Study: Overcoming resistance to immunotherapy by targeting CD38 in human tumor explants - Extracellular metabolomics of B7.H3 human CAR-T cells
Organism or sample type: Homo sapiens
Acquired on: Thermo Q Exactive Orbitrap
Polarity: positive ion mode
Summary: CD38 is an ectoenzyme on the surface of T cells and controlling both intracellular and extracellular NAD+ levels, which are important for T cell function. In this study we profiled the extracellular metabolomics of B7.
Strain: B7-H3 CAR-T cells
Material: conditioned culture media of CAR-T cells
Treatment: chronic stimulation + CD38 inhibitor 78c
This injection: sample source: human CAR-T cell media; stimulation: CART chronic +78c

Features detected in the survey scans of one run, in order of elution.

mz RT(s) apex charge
109.101 310 3.7e5 -
313.092 311 3.5e6 -
291.119 311 3.4e6 -
124.087 311 2.8e6 -
414.121 311 2.5e6 1
157.067 311 2.5e6 -
413.125 311 1.9e6 -
510.228 311 1.1e6 -
114.055 311 7.8e5 -
294.137 311 7.5e5 -
294.141 311 6.7e5 -
283.122 311 6.1e5 -
145.047 311 5.8e5 -
330.081 311 5.7e5 -
124.057 311 5.5e5 -
315.118 311 5.0e5 -
149.071 311 4.7e5 -
187.225 311 4.7e5 -
388.125 311 4.5e5 -
100.044 311 4.4e5 -
340.141 311 4.3e5 -
168.139 311 3.9e5 -
158.111 311 3.9e5 -
255.098 312 2.9e6 1
142.067 312 2.4e6 -
201.087 312 2.4e6 -
292.125 312 2.3e6 -
410.181 312 2.0e6 -
192.092 312 1.8e6 -
195.077 312 1.5e6 -
315.103 312 1.4e6 -
123.081 312 1.2e6 -
248.149 312 1.2e6 -
124.063 312 9.2e5 -
151.087 312 9.2e5 -
176.092 312 7.6e5 -
331.130 312 7.0e5 -
156.070 312 6.1e5 -
261.041 312 5.7e5 -
226.069 312 5.3e5 -
511.137 312 4.9e5 -
201.074 312 3.6e5 -
137.040 313 2.2e6 -
258.134 313 2.2e6 -
101.041 313 2.0e6 -
308.155 313 1.4e6 -
102.055 313 1.3e6 -
273.084 313 1.0e6 -
314.106 313 8.9e5 -
139.050 313 8.6e5 -
132.066 313 6.5e5 -
283.140 313 5.8e5 -
364.136 313 5.7e5 -
218.102 313 4.9e5 -
110.035 313 4.7e5 -
331.077 313 4.6e5 -
205.090 313 4.5e5 -
189.087 313 4.3e5 -
285.125 313 4.2e5 -
237.052 313 4.1e5 -
288.092 313 4.1e5 -
126.060 313 3.9e5 -
87.055 313 3.9e5 -
183.069 313 3.7e5 -
138.043 314 3.8e6 -
137.051 314 1.8e6 -
228.098 314 1.2e6 -
240.109 314 8.8e5 -
89.071 314 6.0e5 -
312.095 314 4.6e5 -
137.055 314 4.3e5 -
202.180 314 4.1e5 -
112.087 315 2.6e6 -
154.098 315 1.5e6 -
214.073 315 1.1e6 -
138.055 315 1.0e6 -
393.192 315 9.9e5 -
211.118 315 9.8e5 -
119.035 315 9.1e5 -
151.098 315 8.7e5 -
194.092 315 7.3e5 -
185.056 315 6.4e5 -
347.103 315 6.4e5 -
181.109 315 4.5e5 -
206.103 315 4.2e5 -
226.119 315 4.2e5 -
155.093 315 4.0e5 -
208.108 315 3.7e5 -
209.118 317 3.6e6 -
142.050 317 1.8e6 -
248.094 317 1.4e6 -
127.056 317 1.4e6 -
175.077 317 1.2e6 -
200.055 317 1.0e6 -
178.072 317 6.9e5 -
231.044 317 6.2e5 -
310.114 317 5.5e5 -
134.081 317 5.4e5 -
213.124 317 4.9e5 -
152.071 317 4.1e5 -
302.104 317 3.9e5 -
175.002 318 3.2e6 -
130.159 318 2.7e6 1
273.125 318 2.6e6 1
295.066 318 2.6e6 -
509.219 318 1.5e6 -
124.040 318 6.2e5 -
172.097 318 6.2e5 -
206.048 318 4.2e5 -
200.201 318 3.6e5 -
262.165 319 1.4e6 -
137.088 319 6.4e5 -
101.071 319 5.8e5 -
174.090 319 5.2e5 -
214.144 319 5.1e5 -
97.076 319 4.5e5 -
408.188 319 4.4e5 -
366.137 319 4.0e5 -
115.123 319 4.0e5 -
168.069 319 3.9e5 -
99.055 319 3.8e5 -
272.129 320 5.3e5 -
427.160 320 4.3e5 -
178.123 320 4.0e5 -
84.045 320 3.6e5 -
424.216 321 2.4e6 1
324.183 321 1.8e6 -
423.220 321 1.4e6 -
266.104 321 1.1e6 -
428.156 321 7.1e5 -
323.186 321 5.3e5 -
321.082 321 3.7e5 -
132.066 322 6.4e5 -
291.170 323 1.1e6 1
275.158 323 4.2e5 -
120.045 323 3.7e5 -
269.137 323 3.7e5 -
316.137 325 3.7e6 1
126.066 325 2.5e6 -
137.082 325 2.0e6 -
140.082 325 1.7e6 -
148.097 325 1.6e6 -
169.134 325 1.6e6 -
132.142 325 1.4e6 -
187.144 325 1.4e6 -
169.097 325 1.3e6 -
156.077 325 1.3e6 -
167.093 325 8.5e5 -
128.082 325 8.3e5 -
136.087 325 7.6e5 -
109.076 325 6.8e5 -
186.113 325 6.1e5 -
207.124 325 6.0e5 -
115.087 325 5.7e5 -
289.139 325 4.8e5 -
199.108 325 4.7e5 -
153.077 325 4.7e5 -
380.172 325 4.7e5 -
156.102 325 4.3e5 -
152.093 325 4.2e5 -
213.124 325 4.1e5 -
117.066 325 3.7e5 -
132.113 326 8.0e5 -
145.105 326 4.6e5 -
217.097 327 1.1e6 -
241.082 327 6.7e5 -
343.064 327 5.1e5 -
75.031 327 5.0e5 -
244.118 327 4.9e5 -
139.087 327 4.5e5 -
217.155 327 3.8e5 -
245.150 328 1.8e6 -
146.060 328 7.0e5 -
174.132 328 6.6e5 -
319.116 328 4.2e5 -
144.102 329 2.7e6 -
258.109 329 1.8e6 1
136.076 329 1.7e6 -
231.074 329 5.0e5 -
304.083 329 4.1e5 -
192.066 330 2.7e6 1
291.081 330 5.5e5 -
437.081 330 4.6e5 -
132.094 333 1.6e6 -
102.066 333 9.3e5 -
287.196 333 5.6e5 -
147.077 333 4.2e5 -
132.095 334 3.2e6 -
132.092 334 1.6e6 -
138.116 334 1.4e6 -
132.112 334 1.4e6 -
270.145 334 5.7e5 -
285.181 334 4.0e5 -
132.061 335 2.7e6 -
420.150 335 8.6e5 -
269.125 335 7.4e5 -
230.114 336 2.1e6 -
132.144 336 1.5e6 -
86.118 336 4.2e5 -
132.109 337 3.3e6 -
